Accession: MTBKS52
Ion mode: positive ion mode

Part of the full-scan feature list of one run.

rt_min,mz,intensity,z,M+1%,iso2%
14.26,550.417,6.6e1,-,-,-
14.26,739.421,3.1e1,-,-,-
14.26,815.382,2.2e1,-,-,-
14.26,765.374,2.0e1,-,-,-
14.26,422.383,1.5e1,-,-,-
14.27,182.963,2.9e1,-,-,-
14.27,491.161,2.2e1,-,-,-
14.27,736.456,1.1e1,-,-,-
14.28,384.694,4.5e1,1,39,-
14.28,223.994,2.1e1,-,-,-
14.29,650.395,1.9e1,-,-,-
14.30,385.197,4.8e1,-,-,-
14.31,143.963,5.9e1,-,-,-
14.31,138.981,1.4e1,-,-,-
14.31,264.235,1.3e1,-,-,-
14.32,573.398,7.0e1,-,-,-
14.32,245.226,2.5e1,-,-,-
14.33,383.251,4.8e1,-,-,-
14.33,140.997,4.5e1,-,-,-
14.33,145.957,3.1e1,-,-,-
14.33,606.581,1.5e1,-,-,-
14.33,337.272,6.1e1,1,33,-
14.33,317.209,4.4e1,-,-,-
14.33,632.399,2.4e1,-,-,-
14.33,101.069,2.2e1,-,-,-
14.33,343.232,2.0e1,-,-,-
14.33,365.236,2.0e1,-,-,-
14.33,654.409,1.7e1,-,-,-
14.33,250.155,1.6e1,-,-,-
14.34,184.988,6.6e1,-,-,-
14.34,417.242,3.8e1,-,-,-
14.34,167.109,3.6e1,-,-,-
14.34,655.407,1.5e1,-,-,-
14.35,184.985,6.7e1,-,-,-
14.35,673.412,4.2e1,-,-,-
14.35,284.914,2.2e1,-,-,-
14.35,378.355,1.7e1,-,-,-
14.35,650.409,1.6e1,-,-,-
14.35,636.422,1.2e1,-,-,-
14.35,579.266,1.1e1,-,-,-
14.36,245.881,2.3e1,-,-,-
14.36,316.209,1.3e1,-,-,-
14.37,243.882,4.8e1,-,-,-
14.37,395.260,2.0e1,-,-,-
14.38,592.580,1.4e1,-,-,-
14.38,564.546,1.2e1,-,-,-
14.39,143.960,6.3e1,-,-,-
14.39,100.012,2.1e1,-,-,-
14.40,182.964,2.8e1,-,-,-
14.40,145.955,2.6e1,-,-,-
14.40,450.324,1.2e1,-,-,-
14.41,115.964,2.8e1,-,-,-
14.41,443.335,2.3e1,-,-,-
14.41,223.991,2.3e1,-,-,-
14.42,138.977,1.2e1,-,-,-
14.43,184.988,6.3e1,-,-,-
14.44,313.278,1.5e1,-,-,-
14.44,422.380,2.7e1,-,-,-
14.44,256.916,1.3e1,-,-,-
14.47,378.356,2.6e1,-,-,-
14.47,624.634,1.1e1,-,-,-
14.48,243.884,4.9e1,-,-,-
14.49,613.217,3.0e1,-,-,-
14.49,550.533,1.3e1,-,-,-
14.49,492.461,1.2e1,-,-,-
14.49,101.008,1.1e1,-,-,-
14.50,112.519,3.3e1,-,-,-
14.50,577.552,1.2e1,-,-,-
14.50,518.474,1.1e1,-,-,-
14.50,480.440,1.1e1,-,-,-
14.51,380.334,1.7e1,-,-,-
14.51,165.987,1.5e1,-,-,-
14.51,608.619,1.3e1,-,-,-
14.51,478.453,1.2e1,-,-,-
14.51,368.190,1.2e1,-,-,-
14.52,182.961,3.6e1,-,-,-
14.52,522.503,1.9e1,-,-,-
14.52,521.229,1.6e1,-,-,-
14.52,286.902,1.3e1,-,-,-
14.52,564.559,1.2e1,-,-,-
14.53,352.318,6.4e1,-,-,-
14.53,467.267,2.7e1,-,-,-
14.53,438.391,1.2e1,-,-,-
14.54,271.095,4.2e1,-,-,-
14.54,582.597,1.2e1,-,-,-
14.54,141.982,4.1e1,-,-,-
14.54,506.457,1.3e1,-,-,-
14.55,143.960,5.3e1,-,-,-
14.55,115.966,2.7e1,-,-,-
14.55,538.189,1.3e1,-,-,-
14.56,140.999,4.1e1,-,-,-
14.56,145.954,2.7e1,-,-,-
14.56,433.234,2.2e1,-,-,-
14.56,1023.427,1.3e1,-,-,-
14.57,592.577,1.4e1,-,-,-
14.57,576.545,1.3e1,-,-,-
14.57,536.516,1.2e1,-,-,-
14.58,613.202,2.0e1,-,-,-
14.58,511.719,1.1e1,-,-,-
14.59,965.539,4.8e1,-,-,-
14.59,270.599,3.0e1,-,-,-
14.60,284.910,2.3e1,-,-,-
14.60,576.339,2.1e1,-,-,-
14.60,599.404,1.5e1,-,-,-
14.60,290.611,4.2e1,-,-,-
14.60,1021.460,3.2e1,-,-,-
14.60,987.517,2.1e1,-,-,-
14.60,165.987,1.6e1,-,-,-
14.61,140.994,5.0e1,-,-,-
14.61,685.123,2.7e1,-,-,-
14.62,965.514,6.2e1,-,-,-
14.62,511.713,1.1e1,-,-,-
14.63,271.095,5.9e1,-,-,-
14.63,537.190,2.8e1,-,-,-
14.63,578.200,2.7e1,-,-,-
14.63,245.881,2.5e1,-,-,-
14.63,606.599,1.7e1,-,-,-
14.64,596.598,1.4e1,-,-,-
14.64,615.394,1.2e1,-,-,-
14.65,182.965,2.9e1,-,-,-
14.65,271.603,2.5e1,-,-,-
14.65,1023.443,1.9e1,-,-,-
14.65,550.515,1.6e1,-,-,-
14.65,468.457,1.5e1,-,-,-
14.65,492.446,1.3e1,-,-,-
14.65,542.187,3.3e1,-,-,-
14.65,639.106,3.0e1,-,-,-
14.65,1021.440,2.6e1,-,-,-
14.65,966.530,2.6e1,-,-,-
14.66,352.321,5.9e1,-,-,-
14.66,582.592,1.7e1,-,-,-
14.66,241.885,1.4e1,-,-,-
14.67,312.263,4.4e1,-,-,-
14.67,641.111,2.5e1,-,-,-
14.67,528.330,2.2e1,-,-,-
14.67,512.227,1.9e1,-,-,-
14.67,478.436,1.4e1,-,-,-
14.67,286.911,1.2e1,-,-,-
14.68,640.111,1.6e1,-,-,-
14.68,1141.538,1.3e1,-,-,-
14.69,668.341,6.4e1,-,-,-
14.69,724.370,4.9e1,-,-,-
14.69,780.268,4.1e1,-,-,-
14.69,588.242,3.5e1,-,-,-
14.69,620.606,2.0e1,-,-,-
14.69,691.441,1.9e1,-,-,-
14.69,590.552,1.5e1,-,-,-
14.69,337.270,1.3e1,-,-,-
14.70,738.378,6.5e1,-,-,-
14.70,636.297,6.4e1,-,-,-
14.70,367.624,6.1e1,-,-,-
14.70,388.137,5.4e1,2,47,-
14.70,1101.558,3.4e1,-,-,-
14.70,368.621,2.7e1,-,-,-
14.70,781.241,1.4e1,-,-,-
14.70,1024.467,1.3e1,-,-,-
14.71,732.425,4.7e1,-,-,-
14.71,1318.641,3.6e1,-,-,-
14.71,142.991,2.6e1,-,-,-
14.71,271.091,4.6e1,-,-,-
14.71,617.421,3.8e1,-,-,-
14.71,312.258,3.4e1,-,-,-
14.71,364.346,1.6e1,-,-,-
14.72,530.379,4.6e1,-,-,-
14.72,453.780,1.4e1,-,-,-
14.72,604.576,1.2e1,-,-,-
14.72,649.421,1.1e1,-,-,-
14.73,354.333,3.9e1,-,-,-
14.73,496.472,2.2e1,-,-,-
14.73,536.185,1.8e1,-,-,-
14.73,636.636,1.8e1,-,-,-
14.74,449.254,3.9e1,-,-,-
14.74,145.954,2.4e1,-,-,-
14.74,615.404,2.2e1,-,-,-
14.74,633.400,1.9e1,-,-,-
14.74,660.634,1.6e1,-,-,-
14.74,182.193,1.5e1,-,-,-
14.74,384.186,1.3e1,-,-,-
14.75,602.563,1.3e1,-,-,-
14.75,634.409,1.3e1,-,-,-
14.76,538.522,2.2e1,-,-,-
14.76,223.988,2.1e1,-,-,-
14.76,590.545,1.3e1,-,-,-
14.76,433.239,1.9e1,-,-,-
14.76,616.422,1.8e1,-,-,-
14.77,689.124,1.2e1,-,-,-
14.78,182.965,4.1e1,-,-,-
14.78,270.594,2.0e1,-,-,-
14.78,537.191,1.4e1,-,-,-
14.78,548.502,1.4e1,-,-,-
14.78,466.422,1.2e1,-,-,-
14.79,673.430,3.3e1,-,-,-
14.79,522.493,2.4e1,-,-,-
14.79,619.581,1.3e1,-,-,-
14.81,732.430,5.1e1,-,-,-
14.81,245.881,2.6e1,-,-,-
14.82,529.396,4.5e1,-,-,-
14.82,637.287,2.8e1,-,-,-
14.82,453.786,1.9e1,-,-,-
14.82,576.542,1.8e1,-,-,-
